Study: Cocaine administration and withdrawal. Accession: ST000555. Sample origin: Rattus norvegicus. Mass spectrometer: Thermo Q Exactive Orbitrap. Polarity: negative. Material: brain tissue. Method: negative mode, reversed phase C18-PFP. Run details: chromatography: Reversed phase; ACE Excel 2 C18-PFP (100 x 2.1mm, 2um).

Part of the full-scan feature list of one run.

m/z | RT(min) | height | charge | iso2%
233.0 | 0.55 | 1.0e5 | 1 | 4
133.0 | 0.58 | 9.1e4 | 1 | -
259.1 | 0.58 | 2.4e5 | - | -
356.9 | 0.58 | 2.4e5 | 1 | -
117.0 | 0.58 | 2.2e5 | 1 | 1
390.7 | 0.58 | 1.6e5 | - | -
147.0 | 0.58 | 1.5e5 | 1 | 3
454.7 | 0.58 | 1.4e5 | - | -
366.8 | 0.58 | 1.2e5 | 1 | -
87.0 | 0.58 | 5.6e4 | - | -
282.1 | 0.58 | 4.6e4 | - | -
115.0 | 0.58 | 4.3e4 | - | -
96.9 | 0.59 | 8.0e5 | - | -
145.0 | 0.59 | 7.7e5 | - | -
292.9 | 0.59 | 4.8e5 | - | -
397.9 | 0.59 | 2.4e5 | - | -
101.0 | 0.59 | 2.4e5 | - | -
268.9 | 0.59 | 1.5e5 | 1 | -
495.7 | 0.59 | 1.2e5 | 1 | -
399.1 | 0.59 | 1.2e5 | - | -
174.1 | 0.59 | 9.8e4 | - | -
242.9 | 0.59 | 8.6e4 | - | -
488.6 | 0.59 | 5.6e4 | - | -
131.1 | 0.59 | 5.0e4 | - | -
300.1 | 0.60 | 3.2e5 | 1 | -
335.7 | 0.60 | 1.0e5 | - | -
188.1 | 0.60 | 9.5e4 | 1 | -
430.8 | 0.60 | 9.2e4 | - | -
475.9 | 0.60 | 6.3e4 | 1 | -
175.1 | 0.60 | 5.0e4 | - | -
573.7 | 0.60 | 4.6e4 | - | -
238.0 | 0.60 | 1.9e5 | 1 | -
171.0 | 0.60 | 1.9e5 | 1 | 7
518.9 | 0.60 | 1.2e5 | 1 | -
280.0 | 0.60 | 9.3e4 | - | -
377.9 | 0.60 | 5.6e4 | - | -
113.1 | 0.60 | 4.0e4 | - | -
333.1 | 0.61 | 2.2e6 | 1 | 3
146.1 | 0.61 | 9.5e5 | - | -
244.0 | 0.61 | 7.4e5 | - | -
140.0 | 0.61 | 4.6e5 | 1 | 1
258.0 | 0.61 | 3.3e5 | - | -
157.0 | 0.61 | 1.4e5 | - | -
565.1 | 0.61 | 1.0e5 | - | -
427.0 | 0.61 | 1.0e5 | - | -
329.0 | 0.61 | 1.0e5 | - | -
281.0 | 0.61 | 8.7e4 | - | -
561.9 | 0.61 | 8.6e4 | - | -
421.0 | 0.61 | 8.2e4 | - | -
102.0 | 0.61 | 6.7e4 | - | -
287.1 | 0.61 | 6.1e4 | - | -
652.9 | 0.61 | 5.2e4 | - | -
842.8 | 0.61 | 5.2e4 | - | -
656.8 | 0.61 | 4.9e4 | 1 | -
744.9 | 0.61 | 4.6e4 | - | -
440.9 | 0.61 | 4.3e4 | - | -
567.5 | 0.61 | 4.1e4 | - | -
323.1 | 0.62 | 1.4e5 | - | -
469.8 | 0.62 | 1.3e5 | - | -
463.9 | 0.62 | 8.3e4 | - | -
358.9 | 0.62 | 7.3e4 | 1 | -
193.1 | 0.62 | 6.9e4 | - | -
515.8 | 0.62 | 5.7e4 | - | -
364.9 | 0.62 | 5.4e4 | - | -
154.1 | 0.62 | 4.5e4 | - | -
839.9 | 0.62 | 4.2e4 | - | -
505.9 | 0.62 | 4.2e4 | - | -
195.0 | 0.62 | 2.0e6 | 1 | 2
218.0 | 0.62 | 2.4e5 | - | -
165.1 | 0.62 | 2.1e5 | - | -
390.9 | 0.62 | 1.7e5 | - | -
220.1 | 0.62 | 7.6e4 | - | -
788.9 | 0.62 | 4.6e4 | - | -
606.1 | 0.63 | 3.8e5 | 1 | -
135.1 | 0.63 | 1.5e5 | - | -
302.5 | 0.63 | 1.1e5 | 1 | -
644.1 | 0.64 | 4.3e4 | - | -
271.0 | 0.64 | 3.9e4 | - | -
124.0 | 0.64 | 5.5e5 | - | -
245.0 | 0.64 | 1.6e5 | - | -
104.0 | 0.64 | 1.1e5 | - | -
236.1 | 0.64 | 8.0e4 | - | -
131.0 | 0.64 | 7.3e4 | - | -
183.0 | 0.64 | 4.7e4 | - | -
361.0 | 0.64 | 4.4e4 | 1 | -
208.0 | 0.64 | 4.2e4 | - | -
383.0 | 0.64 | 4.1e4 | - | -
464.9 | 0.64 | 4.0e4 | - | -
229.0 | 0.64 | 3.9e4 | - | -
214.0 | 0.65 | 9.3e5 | 1 | 2
145.0 | 0.65 | 5.2e5 | - | -
88.1 | 0.65 | 1.0e5 | - | -
267.0 | 0.65 | 7.3e4 | - | -
388.7 | 0.65 | 5.2e4 | - | -
289.0 | 0.65 | 4.4e4 | - | -
313.9 | 0.65 | 4.3e4 | - | -
320.0 | 0.65 | 4.3e4 | - | -
224.0 | 0.65 | 4.2e4 | - | -
548.8 | 0.65 | 4.1e4 | 1 | -
729.8 | 0.65 | 3.9e4 | - | -
